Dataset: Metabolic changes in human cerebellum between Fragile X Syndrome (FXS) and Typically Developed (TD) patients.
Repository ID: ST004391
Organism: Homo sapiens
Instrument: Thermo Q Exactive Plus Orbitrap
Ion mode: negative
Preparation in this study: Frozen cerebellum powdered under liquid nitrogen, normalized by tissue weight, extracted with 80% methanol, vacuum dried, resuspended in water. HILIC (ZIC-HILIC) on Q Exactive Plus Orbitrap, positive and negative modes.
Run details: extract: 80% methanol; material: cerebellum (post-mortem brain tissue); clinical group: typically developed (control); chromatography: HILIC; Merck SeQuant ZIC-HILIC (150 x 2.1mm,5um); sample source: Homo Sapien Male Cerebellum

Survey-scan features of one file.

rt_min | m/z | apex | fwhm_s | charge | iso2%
3.60 | 131.035 | 1.3e5 | 6 | - | -
3.60 | 150.066 | 1.2e5 | 6 | - | -
3.60 | 189.077 | 7.1e4 | 6 | - | -
3.60 | 146.035 | 4.4e4 | 7 | - | -
3.60 | 202.073 | 3.9e4 | 7 | - | -
3.60 | 216.089 | 3.4e4 | 7 | - | -
3.60 | 116.024 | 3.4e4 | 6 | - | -
3.60 | 212.094 | 3.2e4 | 6 | - | -
3.60 | 174.077 | 2.9e4 | 9 | - | -
3.63 | 121.051 | 1.1e5 | 7 | - | -
3.63 | 198.078 | 8.4e4 | 7 | - | -
3.63 | 107.024 | 8.2e4 | 6 | - | -
3.63 | 173.046 | 4.8e4 | 7 | - | -
3.63 | 225.089 | 4.4e4 | 3 | - | -
3.63 | 161.082 | 4.4e4 | 12 | - | -
3.63 | 200.093 | 4.2e4 | 7 | - | -
3.63 | 146.054 | 3.4e4 | 4 | - | -
3.63 | 139.050 | 3.1e4 | 10 | - | -
3.63 | 204.089 | 3.1e4 | 7 | - | -
3.63 | 115.050 | 2.9e4 | 16 | - | -
3.63 | 110.043 | 2.8e4 | 23 | - | -
3.65 | 201.906 | 6.4e4 | 124 | - | -
3.65 | 138.909 | 3.8e4 | 130 | - | -
3.65 | 136.996 | 3.2e4 | 35 | - | -
3.67 | 133.991 | 2.0e5 | 9 | - | -
3.67 | 138.055 | 2.6e4 | 7 | - | -
3.72 | 172.142 | 2.9e4 | 32 | - | -
3.75 | 331.061 | 3.8e4 | 45 | - | -
3.77 | 119.035 | 5.2e4 | 10 | - | -
3.80 | 171.067 | 1.7e5 | 6 | - | -
3.80 | 130.040 | 1.6e5 | 6 | - | -
3.80 | 131.035 | 1.6e5 | 6 | - | -
3.80 | 157.051 | 1.5e5 | 6 | - | -
3.80 | 150.066 | 1.3e5 | 7 | - | -
3.80 | 118.040 | 1.3e5 | 6 | - | -
3.80 | 133.051 | 1.3e5 | 6 | - | -
3.80 | 105.045 | 1.3e5 | 6 | - | -
3.80 | 186.078 | 1.3e5 | 7 | - | -
3.80 | 159.067 | 1.2e5 | 6 | - | -
3.80 | 123.055 | 1.2e5 | 7 | - | -
3.80 | 122.035 | 1.1e5 | 7 | - | -
3.80 | 175.062 | 9.8e4 | 4 | - | -
3.80 | 124.051 | 9.3e4 | 6 | - | -
3.80 | 162.066 | 8.7e4 | 6 | - | -
3.80 | 137.035 | 8.2e4 | 18 | - | -
3.80 | 144.056 | 8.1e4 | 6 | - | -
3.80 | 189.078 | 7.7e4 | 7 | - | -
3.80 | 198.078 | 7.6e4 | 6 | - | -
3.80 | 173.046 | 7.5e4 | 4 | - | -
3.80 | 146.071 | 7.5e4 | 6 | - | -
3.80 | 172.062 | 7.1e4 | 6 | - | -
3.80 | 149.046 | 6.4e4 | 7 | - | -
3.80 | 177.078 | 6.1e4 | 7 | - | -
3.80 | 187.062 | 5.2e4 | 6 | - | -
3.80 | 210.078 | 5.0e4 | 6 | - | -
3.80 | 190.073 | 5.0e4 | 6 | - | -
3.80 | 160.051 | 4.9e4 | 6 | - | -
3.80 | 225.089 | 4.9e4 | 7 | - | -
3.80 | 184.062 | 4.3e4 | 10 | - | -
3.80 | 165.077 | 4.3e4 | 4 | - | -
3.80 | 108.056 | 4.2e4 | 6 | - | -
3.80 | 161.082 | 4.1e4 | 4 | - | -
3.80 | 201.077 | 3.6e4 | 10 | - | -
3.80 | 127.050 | 3.4e4 | 6 | - | -
3.80 | 119.060 | 3.4e4 | 4 | - | -
3.80 | 196.062 | 3.4e4 | 6 | - | -
3.80 | 96.055 | 3.2e4 | 12 | - | -
3.80 | 191.057 | 3.2e4 | 7 | - | -
3.80 | 164.082 | 3.1e4 | 16 | - | -
3.80 | 214.073 | 3.0e4 | 6 | - | -
3.80 | 133.040 | 2.9e4 | 6 | - | -
3.80 | 158.072 | 2.8e4 | 6 | - | -
3.80 | 127.039 | 2.5e4 | 48 | - | -
3.82 | 92.024 | 1.5e5 | 7 | - | -
3.82 | 173.082 | 8.8e4 | 7 | - | -
3.82 | 108.019 | 7.0e4 | 7 | - | -
3.82 | 168.066 | 5.6e4 | 13 | - | -
3.82 | 161.046 | 4.5e4 | 6 | - | -
3.82 | 162.913 | 4.2e4 | 114 | - | -
3.82 | 193.036 | 3.0e4 | 19 | - | -
3.85 | 152.001 | 1.5e5 | 12 | - | -
3.85 | 217.854 | 3.3e4 | 31 | - | -
3.87 | 111.019 | 1.6e5 | 6 | - | -
3.87 | 291.959 | 1.1e5 | 18 | - | -
3.87 | 131.035 | 9.0e4 | 4 | - | -
3.87 | 114.055 | 4.9e4 | 32 | - | -
3.87 | 111.044 | 2.5e4 | 28 | - | -
3.89 | 191.082 | 7.8e4 | 19 | - | -
3.89 | 85.998 | 4.7e4 | 40 | - | -
3.89 | 232.138 | 3.0e4 | 40 | - | -
3.92 | 84.008 | 1.9e5 | 26 | - | -
3.92 | 120.065 | 1.1e5 | 31 | - | -
3.92 | 212.002 | 9.5e4 | 12 | - | -
3.92 | 220.101 | 3.8e4 | 20 | 1 | -
3.92 | 227.140 | 1.2e5 | 35 | 1 | -
3.94 | 255.089 | 7.1e4 | 18 | 1 | -
3.94 | 151.039 | 3.1e4 | 42 | - | -
3.97 | 97.028 | 3.5e4 | 25 | - | -
3.97 | 194.029 | 2.5e4 | 18 | - | -
3.99 | 112.022 | 2.3e5 | 4 | - | -
